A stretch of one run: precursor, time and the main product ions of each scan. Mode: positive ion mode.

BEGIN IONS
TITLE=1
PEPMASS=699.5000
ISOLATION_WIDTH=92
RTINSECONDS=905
610.690 64
650.917 49
653.725 60
677.465 68
679.431 50
691.370 59
707.321 51
737.490 100
737.517 73
739.499 61
END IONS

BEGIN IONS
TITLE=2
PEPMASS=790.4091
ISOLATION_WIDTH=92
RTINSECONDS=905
288.916 79
418.874 60
560.670 58
578.775 61
642.647 72
702.032 75
704.945 81
749.812 61
751.469 100
752.471 67
END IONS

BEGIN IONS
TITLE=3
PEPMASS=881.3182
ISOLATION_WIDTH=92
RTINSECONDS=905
226.949 87
444.326 48
584.708 55
653.551 100
670.654 64
744.671 51
756.738 51
758.497 51
769.466 51
805.477 53
END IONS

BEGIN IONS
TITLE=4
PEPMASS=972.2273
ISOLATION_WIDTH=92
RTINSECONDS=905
640.622 69
667.686 78
672.598 78
724.630 73
767.515 100
781.434 67
796.595 68
805.565 85
842.437 79
882.774 80
END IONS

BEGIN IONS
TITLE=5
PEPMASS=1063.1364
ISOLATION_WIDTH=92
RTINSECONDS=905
216.917 50
226.951 57
288.920 56
781.567 100
788.930 57
850.585 60
907.592 49
912.627 56
924.523 56
973.535 51
END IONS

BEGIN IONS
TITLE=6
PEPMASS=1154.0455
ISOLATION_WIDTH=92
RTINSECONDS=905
216.924 60
226.949 59
754.599 59
775.634 66
790.647 60
837.561 69
852.593 63
854.505 63
859.506 73
898.388 100
END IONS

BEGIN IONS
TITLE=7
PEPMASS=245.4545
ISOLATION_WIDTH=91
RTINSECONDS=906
149.020 34
182.959 39
217.103 35
223.060 59
223.983 41
227.198 29
239.086 31
269.954 100
271.954 83
279.156 47
END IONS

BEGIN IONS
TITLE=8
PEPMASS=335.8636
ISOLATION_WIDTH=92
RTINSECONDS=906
281.048 100
297.078 67
301.138 69
319.222 93
321.237 54
329.247 36
336.322 49
337.229 84
354.333 43
372.346 39
END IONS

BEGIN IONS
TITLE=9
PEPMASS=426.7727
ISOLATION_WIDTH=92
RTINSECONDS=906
392.308 6
394.325 100
395.329 26
401.229 9
410.300 12
419.237 6
430.884 7
431.392 13
432.882 6
436.341 7
END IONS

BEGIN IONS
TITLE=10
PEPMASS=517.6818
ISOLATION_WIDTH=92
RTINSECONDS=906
281.048 60
288.922 100
340.863 33
414.799 38
447.826 37
503.120 64
506.327 40
508.713 35
513.131 35
541.122 35
END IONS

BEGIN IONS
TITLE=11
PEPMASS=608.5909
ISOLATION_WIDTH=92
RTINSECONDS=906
288.918 51
350.886 38
355.066 76
538.741 46
579.350 39
603.311 88
604.311 40
610.180 51
634.442 39
647.334 100
END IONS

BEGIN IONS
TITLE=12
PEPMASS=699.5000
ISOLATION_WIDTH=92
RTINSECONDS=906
288.919 28
376.893 24
552.686 20
586.703 18
615.857 17
625.713 20
691.364 24
737.495 100
737.537 23
738.504 48
END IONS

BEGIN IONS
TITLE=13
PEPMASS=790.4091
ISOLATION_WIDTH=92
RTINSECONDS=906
226.948 64
288.915 75
550.853 56
656.682 71
676.616 100
697.615 68
702.767 57
748.543 65
751.467 57
752.491 78
END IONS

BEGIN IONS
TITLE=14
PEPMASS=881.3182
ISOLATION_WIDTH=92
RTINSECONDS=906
226.949 67
288.921 100
544.759 66
654.604 69
711.525 89
730.817 62
736.939 62
763.905 85
773.602 64
921.980 70
END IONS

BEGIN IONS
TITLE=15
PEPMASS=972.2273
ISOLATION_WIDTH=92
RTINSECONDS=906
640.697 61
669.542 88
669.696 85
709.606 100
749.548 90
781.571 61
813.757 83
828.645 91
848.475 85
856.423 64
END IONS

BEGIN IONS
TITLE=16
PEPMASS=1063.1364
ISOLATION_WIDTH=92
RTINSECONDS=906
226.952 83
692.638 92
812.609 100
838.791 83
863.845 81
864.464 58
883.550 59
889.501 59
935.505 60
959.592 61
END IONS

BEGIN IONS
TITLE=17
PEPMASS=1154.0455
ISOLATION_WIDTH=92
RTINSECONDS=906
216.932 69
775.666 69
826.598 99
840.607 100
888.436 66
902.468 89
930.323 68
940.366 91
976.533 69
1186.385 76
END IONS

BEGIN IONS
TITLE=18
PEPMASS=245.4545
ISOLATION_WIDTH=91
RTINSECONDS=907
149.020 56
182.959 50
205.084 38
217.103 42
223.061 73
223.985 46
239.087 34
269.956 95
271.952 100
279.158 64
END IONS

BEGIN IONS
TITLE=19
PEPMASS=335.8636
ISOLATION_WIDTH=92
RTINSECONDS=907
281.048 100
297.079 66
301.138 59
319.221 68
321.238 43
329.248 36
335.214 32
336.325 37
337.230 82
372.342 47
END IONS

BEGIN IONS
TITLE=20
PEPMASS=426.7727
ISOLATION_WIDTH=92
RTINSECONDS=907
394.324 100
395.331 19
401.223 10
406.327 7
410.297 6
419.242 5
430.881 9
431.389 21
432.879 7
436.338 7
END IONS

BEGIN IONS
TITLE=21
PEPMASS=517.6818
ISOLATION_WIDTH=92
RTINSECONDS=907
281.047 52
288.920 100
454.820 53
475.091 50
515.341 47
519.110 44
531.260 69
559.296 55
561.351 57
563.102 54
END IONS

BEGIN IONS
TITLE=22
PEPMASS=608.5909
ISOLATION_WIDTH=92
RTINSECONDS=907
278.887 32
355.071 100
449.792 48
528.816 38
566.114 35
589.310 31
607.261 31
610.173 33
619.293 31
647.338 46
END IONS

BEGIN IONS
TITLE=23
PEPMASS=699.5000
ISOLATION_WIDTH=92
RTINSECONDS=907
450.761 7
557.722 8
570.971 8
576.651 8
607.732 8
649.726 9
661.376 8
737.494 100
738.499 27
739.525 10
END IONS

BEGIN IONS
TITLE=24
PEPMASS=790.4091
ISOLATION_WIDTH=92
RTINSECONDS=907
288.921 97
604.627 62
626.810 78
628.662 58
640.678 59
673.556 72
691.050 66
751.472 100
752.504 74
765.449 59
END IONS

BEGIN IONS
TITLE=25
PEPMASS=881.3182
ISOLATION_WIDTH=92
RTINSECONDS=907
590.696 71
655.725 57
659.750 63
660.643 58
688.597 100
712.532 72
769.545 87
774.541 75
778.898 81
803.708 57
END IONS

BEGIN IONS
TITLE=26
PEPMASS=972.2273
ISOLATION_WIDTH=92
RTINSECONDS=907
226.946 85
608.708 79
676.708 84
727.688 87
728.602 65
753.658 77
758.710 67
772.727 71
784.562 68
822.467 100
END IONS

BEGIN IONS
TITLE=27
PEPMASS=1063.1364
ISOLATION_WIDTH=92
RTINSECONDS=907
288.920 83
730.548 76
737.659 95
782.651 78
783.803 78
815.536 100
817.456 76
853.729 74
911.537 76
931.536 85
END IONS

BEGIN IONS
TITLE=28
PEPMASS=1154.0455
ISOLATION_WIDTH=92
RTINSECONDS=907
158.962 58
226.948 68
634.658 63
766.591 70
792.508 59
866.544 68
887.633 100
888.495 63
906.435 88
978.658 59
END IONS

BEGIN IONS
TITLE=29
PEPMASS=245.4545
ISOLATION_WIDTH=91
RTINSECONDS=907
149.020 58
182.959 56
205.082 50
217.104 53
223.061 79
223.986 51
227.195 42
269.955 100
271.953 84
279.155 70
END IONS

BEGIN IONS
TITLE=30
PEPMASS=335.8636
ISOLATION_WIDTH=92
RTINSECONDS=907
281.047 100
297.079 65
297.240 32
301.138 69
319.219 78
321.237 56
329.245 40
337.231 93
356.289 34
369.237 29
END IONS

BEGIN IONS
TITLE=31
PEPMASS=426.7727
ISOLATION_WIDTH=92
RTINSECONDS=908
385.224 8
387.255 8
392.309 8
394.324 100
395.327 27
401.229 15
410.298 13
419.235 11
431.388 11
436.340 11
END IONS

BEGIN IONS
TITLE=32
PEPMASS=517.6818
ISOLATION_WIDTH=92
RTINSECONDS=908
281.047 46
288.921 100
350.891 70
441.798 49
452.823 51
511.237 48
519.220 77
541.181 46
559.274 44
561.383 44
END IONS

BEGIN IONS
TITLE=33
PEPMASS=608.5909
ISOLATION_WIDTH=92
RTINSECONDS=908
288.919 84
355.068 78
509.068 70
575.277 75
603.311 68
615.121 64
625.324 64
633.363 69
647.327 100
648.329 72
END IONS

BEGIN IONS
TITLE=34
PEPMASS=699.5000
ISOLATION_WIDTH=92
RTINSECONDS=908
288.915 7
647.568 6
679.451 5
679.473 5
698.180 5
737.497 100
737.542 10
738.500 43
739.500 17
741.398 5
END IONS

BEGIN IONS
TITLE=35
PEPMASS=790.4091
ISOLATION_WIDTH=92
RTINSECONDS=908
288.924 54
476.627 52
521.690 48
585.652 48
732.637 48
751.464 100
752.486 98
764.982 49
795.437 87
825.606 51
END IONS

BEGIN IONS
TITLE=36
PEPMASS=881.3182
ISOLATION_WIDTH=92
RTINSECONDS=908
226.947 51
288.921 99
604.910 61
619.749 49
631.576 50
632.694 55
639.613 100
752.052 54
777.680 88
922.003 63
END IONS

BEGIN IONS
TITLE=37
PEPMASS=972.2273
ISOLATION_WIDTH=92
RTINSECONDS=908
288.915 72
636.993 81
664.623 61
692.709 56
710.559 69
745.648 71
764.628 59
792.706 100
889.878 64
911.936 64
END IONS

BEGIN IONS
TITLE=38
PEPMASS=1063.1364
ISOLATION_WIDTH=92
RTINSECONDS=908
216.919 68
226.954 64
744.574 69
825.521 66
833.591 100
834.483 67
872.494 61
947.856 64
971.732 65
1012.842 66
END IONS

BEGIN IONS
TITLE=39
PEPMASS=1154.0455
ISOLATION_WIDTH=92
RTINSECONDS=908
216.925 66
758.675 64
779.550 86
786.672 65
881.594 80
889.628 100
902.518 62
943.296 71
976.300 73
977.554 73
END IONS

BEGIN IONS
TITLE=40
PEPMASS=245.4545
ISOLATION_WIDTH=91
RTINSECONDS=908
149.021 47
182.959 58
217.103 39
223.062 69
223.986 55
227.197 35
269.955 100
271.953 80
279.158 48
281.048 42
END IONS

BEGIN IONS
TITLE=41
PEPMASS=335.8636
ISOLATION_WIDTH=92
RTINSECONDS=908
281.048 100
282.047 32
297.080 64
297.238 32
301.138 67
319.221 72
321.235 48
329.246 36
337.231 80
356.290 35
END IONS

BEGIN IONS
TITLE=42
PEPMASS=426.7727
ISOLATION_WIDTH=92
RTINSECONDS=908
394.287 10
394.325 100
395.236 12
395.329 28
401.231 19
406.331 10
419.247 10
431.394 14
432.883 9
436.341 12
END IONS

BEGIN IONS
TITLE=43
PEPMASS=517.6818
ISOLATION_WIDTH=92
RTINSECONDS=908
281.048 53
288.919 100
475.241 46
508.385 65
519.150 45
519.214 45
536.272 47
541.119 59
559.280 47
559.386 44
END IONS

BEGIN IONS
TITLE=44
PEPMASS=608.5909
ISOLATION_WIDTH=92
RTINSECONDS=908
288.919 100
355.064 80
356.061 61
495.153 49
603.314 73
604.321 71
610.173 53
611.191 76
647.313 48
647.334 71
END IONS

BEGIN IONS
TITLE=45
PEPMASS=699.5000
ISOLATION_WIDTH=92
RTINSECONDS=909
732.540 5
737.501 100
738.496 40
739.507 13
END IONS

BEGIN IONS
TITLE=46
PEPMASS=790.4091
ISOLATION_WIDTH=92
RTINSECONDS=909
288.915 29
350.891 34
591.703 41
611.721 30
628.762 34
689.694 29
695.646 38
751.483 100
752.474 30
764.661 30
END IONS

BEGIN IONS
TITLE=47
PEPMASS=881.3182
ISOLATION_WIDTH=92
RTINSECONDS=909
226.947 96
288.919 74
553.298 84
640.749 100
682.642 93
683.581 83
695.622 67
736.670 69
804.586 65
811.223 80
END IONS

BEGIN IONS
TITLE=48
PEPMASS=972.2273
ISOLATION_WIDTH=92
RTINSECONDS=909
158.968 67
226.951 72
288.921 68
544.814 87
592.675 78
762.542 66
836.476 100
867.831 71
910.823 72
987.608 75
END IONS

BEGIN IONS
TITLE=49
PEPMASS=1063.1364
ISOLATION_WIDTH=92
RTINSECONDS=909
226.955 69
610.719 95
705.604 88
762.530 76
768.444 76
912.905 100
963.546 69
970.515 95
972.865 86
1150.876 70
END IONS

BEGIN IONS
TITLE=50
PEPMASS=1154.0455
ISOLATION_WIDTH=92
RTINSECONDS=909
670.750 62
816.561 61
838.497 73
840.634 62
861.595 70
863.583 70
931.494 65
965.400 100
1014.396 68
1020.651 69
END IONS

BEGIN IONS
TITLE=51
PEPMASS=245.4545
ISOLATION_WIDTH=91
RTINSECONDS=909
149.021 51
182.958 61
217.103 41
223.061 74
223.985 52
227.199 45
255.192 63
269.954 99
271.953 100
279.157 57
END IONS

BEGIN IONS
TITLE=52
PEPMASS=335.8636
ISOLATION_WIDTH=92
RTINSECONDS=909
281.047 70
295.185 49
297.081 52
297.239 25
301.138 47
319.223 55
321.235 39
326.375 100
329.248 27
337.232 61
END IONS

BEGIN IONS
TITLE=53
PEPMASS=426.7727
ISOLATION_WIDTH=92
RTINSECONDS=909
387.248 10
394.324 100
395.235 31
395.326 18
401.231 16
406.325 11
430.884 10
431.390 16
432.882 11
436.343 12
END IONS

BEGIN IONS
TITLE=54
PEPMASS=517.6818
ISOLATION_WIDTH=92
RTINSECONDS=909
281.046 74
288.921 100
350.888 50
467.721 42
483.074 44
487.206 46
503.104 54
519.215 75
541.117 44
559.283 54
END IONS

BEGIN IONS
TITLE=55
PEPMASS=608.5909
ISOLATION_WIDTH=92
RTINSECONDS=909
288.918 87
350.886 63
355.074 100
356.067 47
522.727 48
598.347 50
603.308 90
615.132 62
633.152 59
647.340 100
END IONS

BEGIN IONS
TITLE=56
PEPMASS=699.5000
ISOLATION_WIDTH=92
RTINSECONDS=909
691.370 4
737.498 100
738.500 36
739.496 7
END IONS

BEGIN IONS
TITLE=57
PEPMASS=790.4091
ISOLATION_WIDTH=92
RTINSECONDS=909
288.917 66
550.735 77
595.630 65
657.738 87
661.632 66
679.606 63
733.636 72
751.468 73
751.496 100
754.469 77
END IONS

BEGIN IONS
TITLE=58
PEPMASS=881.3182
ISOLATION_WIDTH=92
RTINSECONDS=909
226.950 81
288.919 100
350.891 62
559.279 70
628.585 61
674.793 80
706.664 62
713.486 72
842.878 64
854.695 72
END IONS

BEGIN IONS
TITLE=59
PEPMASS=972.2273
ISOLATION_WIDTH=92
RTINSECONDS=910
226.950 64
288.918 100
317.161 65
674.766 68
687.705 86
690.912 63
737.660 72
760.594 76
804.595 85
832.651 65
END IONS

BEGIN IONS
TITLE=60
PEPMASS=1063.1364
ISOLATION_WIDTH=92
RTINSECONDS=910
216.919 55
226.954 44
683.586 100
807.557 56
816.487 72
847.498 43
871.767 44
886.716 44
927.732 45
943.467 46
END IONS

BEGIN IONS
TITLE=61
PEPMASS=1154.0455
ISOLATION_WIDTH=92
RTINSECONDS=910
226.949 76
759.786 62
783.494 100
839.568 65
858.559 99
860.576 55
887.597 50
910.486 51
950.486 46
1040.744 55
END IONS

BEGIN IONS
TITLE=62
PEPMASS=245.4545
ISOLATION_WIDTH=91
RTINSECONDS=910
149.021 67
182.959 51
205.085 57
217.105 54
223.061 90
223.987 65
255.193 93
269.957 99
271.954 100
279.157 73
END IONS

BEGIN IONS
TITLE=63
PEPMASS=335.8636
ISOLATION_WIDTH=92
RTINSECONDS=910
281.048 10
295.186 6
297.080 7
301.138 6
319.221 8
321.236 5
326.376 100
327.075 7
327.379 24
337.232 9
END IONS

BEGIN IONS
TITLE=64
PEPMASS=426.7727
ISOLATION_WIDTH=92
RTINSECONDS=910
387.254 10
394.257 17
394.292 20
394.327 100
395.238 21
395.330 21
401.233 16
406.325 11
431.392 12
436.343 14
END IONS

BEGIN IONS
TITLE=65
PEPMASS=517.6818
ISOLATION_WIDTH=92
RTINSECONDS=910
281.051 57
288.918 100
350.889 84
489.205 54
508.386 61
519.227 86
531.255 58
553.281 72
559.288 77
561.284 60
END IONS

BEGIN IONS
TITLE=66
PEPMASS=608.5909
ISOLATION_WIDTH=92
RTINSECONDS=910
288.919 63
355.068 100
603.319 45
609.267 63
615.131 45
623.302 61
631.368 42
633.438 47
647.342 70
656.232 48
END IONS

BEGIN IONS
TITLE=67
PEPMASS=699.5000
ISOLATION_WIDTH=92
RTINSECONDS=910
737.501 100
738.502 37
739.503 8
END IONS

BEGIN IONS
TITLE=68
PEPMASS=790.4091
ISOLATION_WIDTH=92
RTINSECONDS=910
288.920 84
564.792 82
603.788 79
626.679 69
654.654 100
674.676 63
687.763 78
717.065 68
752.441 63
769.227 70
END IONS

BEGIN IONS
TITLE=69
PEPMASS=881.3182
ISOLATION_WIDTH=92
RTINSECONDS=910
288.917 100
523.791 68
554.752 67
573.724 59
643.694 72
648.794 66
694.631 62
790.562 86
829.428 68
922.019 61
END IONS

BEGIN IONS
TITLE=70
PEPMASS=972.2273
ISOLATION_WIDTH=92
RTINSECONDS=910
226.952 91
288.924 100
643.724 83
694.606 92
722.609 94
785.475 84
797.643 85
821.749 72
880.535 89
884.793 97
END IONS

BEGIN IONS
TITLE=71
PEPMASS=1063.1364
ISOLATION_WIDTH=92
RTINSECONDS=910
216.922 84
226.952 89
288.921 100
714.682 85
798.620 85
836.590 79
877.591 80
888.584 81
929.381 92
943.581 83
END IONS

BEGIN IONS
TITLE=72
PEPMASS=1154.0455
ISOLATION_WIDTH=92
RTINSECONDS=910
226.950 76
724.593 77
756.621 87
907.871 69
954.648 80
964.508 71
975.361 98
995.797 81
1007.319 100
1012.708 82
END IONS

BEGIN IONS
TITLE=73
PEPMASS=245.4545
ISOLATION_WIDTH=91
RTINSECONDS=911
149.020 43
182.959 49
217.103 47
223.061 63
223.986 48
227.198 35
255.194 49
269.954 100
271.954 84
279.156 51
END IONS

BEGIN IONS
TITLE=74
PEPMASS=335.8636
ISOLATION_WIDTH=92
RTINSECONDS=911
281.048 6
297.079 5
301.138 4
319.221 5
326.376 100
327.076 10
327.378 23
337.231 5
349.056 4
END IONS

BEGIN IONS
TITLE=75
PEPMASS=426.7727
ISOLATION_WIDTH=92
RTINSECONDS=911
394.255 41
394.295 13
394.327 100
395.251 24
395.327 21
401.228 18
406.321 13
419.240 12
431.390 15
436.342 14
END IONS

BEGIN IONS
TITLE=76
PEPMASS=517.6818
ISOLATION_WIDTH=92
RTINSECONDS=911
278.892 41
281.049 80
288.918 100
475.268 65
492.815 44
519.131 47
519.221 53
536.161 47
541.102 41
559.287 73
END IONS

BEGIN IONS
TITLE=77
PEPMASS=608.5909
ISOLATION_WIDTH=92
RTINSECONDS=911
288.918 61
355.067 60
454.698 34
542.126 29
577.292 34
588.071 30
603.304 100
609.281 30
619.307 35
647.332 77
END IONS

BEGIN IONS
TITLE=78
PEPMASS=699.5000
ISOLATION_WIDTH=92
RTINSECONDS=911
737.501 100
738.502 42
739.507 6
END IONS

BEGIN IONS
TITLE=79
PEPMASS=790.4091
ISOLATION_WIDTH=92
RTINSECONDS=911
288.917 88
628.640 86
668.621 70
671.639 83
688.628 100
722.791 66
749.454 74
753.465 74
756.070 68
763.484 75
END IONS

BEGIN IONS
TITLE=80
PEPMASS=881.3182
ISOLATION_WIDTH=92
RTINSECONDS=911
216.921 69
288.917 80
591.727 75
661.702 68
667.518 80
687.623 100
741.448 96
772.544 73
843.416 77
922.022 94
END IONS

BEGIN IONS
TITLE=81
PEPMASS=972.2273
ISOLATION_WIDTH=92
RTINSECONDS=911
226.948 72
288.914 75
610.793 60
714.999 72
747.560 60
754.693 60
763.695 67
787.732 82
831.602 63
856.777 100
END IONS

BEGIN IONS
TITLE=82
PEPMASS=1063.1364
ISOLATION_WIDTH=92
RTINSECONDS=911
288.921 100
751.478 67
755.549 81
803.499 73
812.508 70
867.517 76
881.794 73
892.563 73
922.471 67
929.737 75
END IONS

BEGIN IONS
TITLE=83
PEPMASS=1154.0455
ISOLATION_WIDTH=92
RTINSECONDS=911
158.960 79
226.951 70
288.923 74
781.745 63
790.762 63
834.812 65
868.607 66
881.563 100
886.776 74
888.770 89
END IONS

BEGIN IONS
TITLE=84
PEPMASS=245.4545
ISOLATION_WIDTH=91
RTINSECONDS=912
149.020 53
182.958 62
223.061 76
223.986 54
227.197 45
255.228 53
269.955 100
271.953 98
279.155 68
281.048 47
END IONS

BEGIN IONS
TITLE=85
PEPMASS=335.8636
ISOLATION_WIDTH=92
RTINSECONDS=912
281.048 10
297.079 8
301.138 7
319.222 8
321.237 5
326.376 100
327.076 16
327.379 22
337.231 10
349.058 7
END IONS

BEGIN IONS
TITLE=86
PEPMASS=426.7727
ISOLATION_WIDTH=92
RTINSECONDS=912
394.253 50
394.291 15
394.326 100
395.258 18
395.328 33
401.233 22
430.882 10
431.321 18
431.393 22
432.884 11
END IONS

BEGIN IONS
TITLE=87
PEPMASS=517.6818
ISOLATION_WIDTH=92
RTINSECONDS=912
281.047 54
288.917 62
413.796 41
475.264 100
475.314 39
476.264 35
503.109 68
503.365 37
531.257 42
541.112 45
END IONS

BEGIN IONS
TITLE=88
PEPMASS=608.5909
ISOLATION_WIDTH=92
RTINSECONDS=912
288.920 53
355.067 83
528.770 33
575.270 43
593.075 41
612.177 33
619.308 33
623.294 100
642.337 44
647.335 70
END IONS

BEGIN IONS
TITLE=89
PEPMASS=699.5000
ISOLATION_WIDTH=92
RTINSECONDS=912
288.919 4
341.013 4
663.321 5
679.465 4
691.368 5
737.499 100
738.496 36
739.495 4
END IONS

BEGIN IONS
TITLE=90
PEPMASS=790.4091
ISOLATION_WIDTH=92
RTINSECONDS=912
226.956 82
288.919 97
392.808 67
595.754 71
716.977 81
751.485 100
757.411 67
763.427 64
781.438 65
782.135 65
END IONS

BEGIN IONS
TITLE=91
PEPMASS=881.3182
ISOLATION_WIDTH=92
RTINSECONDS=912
288.918 88
504.721 74
579.665 73
649.701 65
692.568 100
696.514 67
697.653 94
719.638 75
870.599 82
927.468 77
END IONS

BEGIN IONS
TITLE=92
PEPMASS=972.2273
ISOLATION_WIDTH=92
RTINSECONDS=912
226.947 79
288.918 75
534.789 82
602.690 73
706.638 91
709.641 91
810.412 65
836.935 74
856.435 100
883.494 68
END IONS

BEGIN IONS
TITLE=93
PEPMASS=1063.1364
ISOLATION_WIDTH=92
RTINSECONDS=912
158.961 83
301.145 86
704.639 72
708.685 75
789.577 76
830.484 78
869.749 79
893.958 81
956.701 100
1017.814 77
END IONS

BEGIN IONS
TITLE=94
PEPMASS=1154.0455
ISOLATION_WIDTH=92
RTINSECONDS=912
628.729 65
698.729 55
716.561 59
816.411 57
853.526 93
874.639 100
902.494 54
902.790 72
922.684 85
926.472 67
END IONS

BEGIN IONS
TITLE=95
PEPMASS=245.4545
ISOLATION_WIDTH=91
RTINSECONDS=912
182.959 67
205.083 48
217.105 49
223.061 87
223.986 62
227.197 48
255.227 55
269.955 100
271.953 80
279.156 62
END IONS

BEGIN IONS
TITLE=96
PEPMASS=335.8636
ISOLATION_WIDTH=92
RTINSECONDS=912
281.048 27
297.078 19
301.137 17
319.222 23
321.237 15
326.375 100
327.074 29
327.378 21
337.231 24
349.056 12
END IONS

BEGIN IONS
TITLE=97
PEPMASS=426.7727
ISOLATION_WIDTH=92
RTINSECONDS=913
393.256 11
394.254 45
394.323 100
395.256 10
395.326 19
401.227 19
406.324 11
430.885 9
431.319 10
431.392 14
END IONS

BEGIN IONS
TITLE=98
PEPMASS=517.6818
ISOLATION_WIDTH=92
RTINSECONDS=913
281.052 56
288.918 73
474.257 53
475.265 100
503.111 71
508.378 56
521.290 53
541.119 58
545.708 56
559.283 53
END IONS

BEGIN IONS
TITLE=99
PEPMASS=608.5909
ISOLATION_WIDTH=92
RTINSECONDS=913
288.920 20
355.068 24
570.733 20
603.311 25
607.260 17
615.153 13
623.295 100
624.300 28
640.291 21
647.327 16
END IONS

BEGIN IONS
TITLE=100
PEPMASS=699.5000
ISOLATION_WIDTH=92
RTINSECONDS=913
288.917 10
606.639 7
663.300 8
735.407 7
735.468 8
737.282 8
737.493 100
737.537 14
738.496 37
739.510 10
END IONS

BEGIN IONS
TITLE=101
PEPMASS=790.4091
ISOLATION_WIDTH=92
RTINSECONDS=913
288.920 82
580.618 76
582.506 60
652.615 81
659.947 70
698.607 66
702.591 60
767.346 100
768.334 56
807.467 83
END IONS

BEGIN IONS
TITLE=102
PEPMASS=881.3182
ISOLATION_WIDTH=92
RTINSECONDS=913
226.944 66
579.737 68
613.636 64
663.656 60
672.110 67
710.735 76
768.602 100
863.497 61
911.385 70
922.008 86
END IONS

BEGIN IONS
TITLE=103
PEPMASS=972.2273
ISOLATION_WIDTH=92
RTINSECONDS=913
226.948 94
673.617 68
679.024 68
705.708 100
727.613 70
740.909 83
748.909 71
765.573 72
818.387 75
880.850 69
END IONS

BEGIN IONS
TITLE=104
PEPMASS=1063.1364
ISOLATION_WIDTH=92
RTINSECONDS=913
216.918 78
631.681 79
748.920 94
764.538 87
789.659 89
802.573 85
817.686 78
822.494 82
844.617 100
877.504 85
END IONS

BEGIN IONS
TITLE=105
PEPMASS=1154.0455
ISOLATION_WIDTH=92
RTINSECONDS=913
226.947 88
740.614 79
821.564 58
830.419 58
856.463 85
883.509 100
890.424 60
1010.807 64
1055.999 73
1155.513 69
END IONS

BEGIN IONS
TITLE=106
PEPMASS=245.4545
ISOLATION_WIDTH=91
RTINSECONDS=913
149.021 40
182.958 54
217.106 33
223.061 63
223.984 50
235.167 100
255.228 39
269.955 79
271.954 74
279.155 48
END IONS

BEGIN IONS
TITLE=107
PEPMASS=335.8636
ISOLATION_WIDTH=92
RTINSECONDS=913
281.048 72
297.079 47
297.238 27
301.140 37
319.220 52
321.237 38
326.374 100
327.076 43
329.246 29
337.230 67
END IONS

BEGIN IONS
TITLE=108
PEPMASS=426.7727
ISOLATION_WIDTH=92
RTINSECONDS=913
393.258 22
394.255 26
394.292 16
394.324 100
395.325 20
401.228 23
406.326 16
419.243 15
430.883 16
431.390 17
END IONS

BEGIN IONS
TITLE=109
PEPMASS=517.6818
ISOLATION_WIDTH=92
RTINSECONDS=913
281.049 51
288.921 100
421.837 41
503.094 49
508.381 69
531.257 60
547.281 76
547.311 49
551.352 55
553.269 53
END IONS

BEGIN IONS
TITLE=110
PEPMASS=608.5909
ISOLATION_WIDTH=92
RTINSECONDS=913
355.066 16
575.281 10
597.312 10
603.308 19
604.320 10
621.362 9
623.301 100
624.302 36
647.335 18
648.347 11
END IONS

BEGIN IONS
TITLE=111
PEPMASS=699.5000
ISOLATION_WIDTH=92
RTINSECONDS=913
288.918 14
581.713 12
627.009 10
638.627 10
663.432 11
691.352 10
735.514 11
737.497 100
738.498 35
739.505 11
END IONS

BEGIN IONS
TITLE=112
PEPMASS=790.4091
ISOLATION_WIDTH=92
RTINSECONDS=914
226.951 46
288.917 100
555.732 51
574.769 50
614.799 45
658.607 42
708.821 40
710.546 40
724.858 62
746.528 41
END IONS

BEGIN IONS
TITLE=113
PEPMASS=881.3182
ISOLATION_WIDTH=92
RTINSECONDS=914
288.919 100
544.820 62
596.732 62
667.529 90
676.979 63
730.949 72
776.495 67
779.641 67
841.392 62
905.431 64
END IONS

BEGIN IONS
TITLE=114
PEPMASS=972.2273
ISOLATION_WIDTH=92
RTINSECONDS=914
216.917 82
226.958 80
528.732 85
634.524 96
685.693 100
811.691 70
812.700 70
849.606 83
873.868 73
914.482 74
END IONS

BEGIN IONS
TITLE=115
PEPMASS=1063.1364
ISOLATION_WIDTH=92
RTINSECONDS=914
226.951 100
740.637 92
757.736 78
791.576 80
849.494 91
925.434 77
960.881 88
974.551 79
986.854 93
1061.606 92
END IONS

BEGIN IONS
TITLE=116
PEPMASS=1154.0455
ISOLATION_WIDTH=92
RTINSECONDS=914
216.923 74
226.949 100
789.349 78
819.585 60
831.695 60
864.762 68
870.591 62
877.891 62
895.510 73
970.858 65
END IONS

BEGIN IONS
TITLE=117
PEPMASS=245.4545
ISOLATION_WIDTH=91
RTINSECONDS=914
149.021 29
182.958 30
217.103 25
223.061 42
235.166 100
267.168 52
269.956 39
271.953 37
279.157 38
289.150 56
END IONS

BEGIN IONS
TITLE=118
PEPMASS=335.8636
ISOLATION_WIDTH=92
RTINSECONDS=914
281.048 100
297.080 68
297.238 38
301.137 73
319.221 90
321.236 54
326.375 76
327.072 55
329.246 45
337.231 98
END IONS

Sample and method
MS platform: TripleTOF 6600
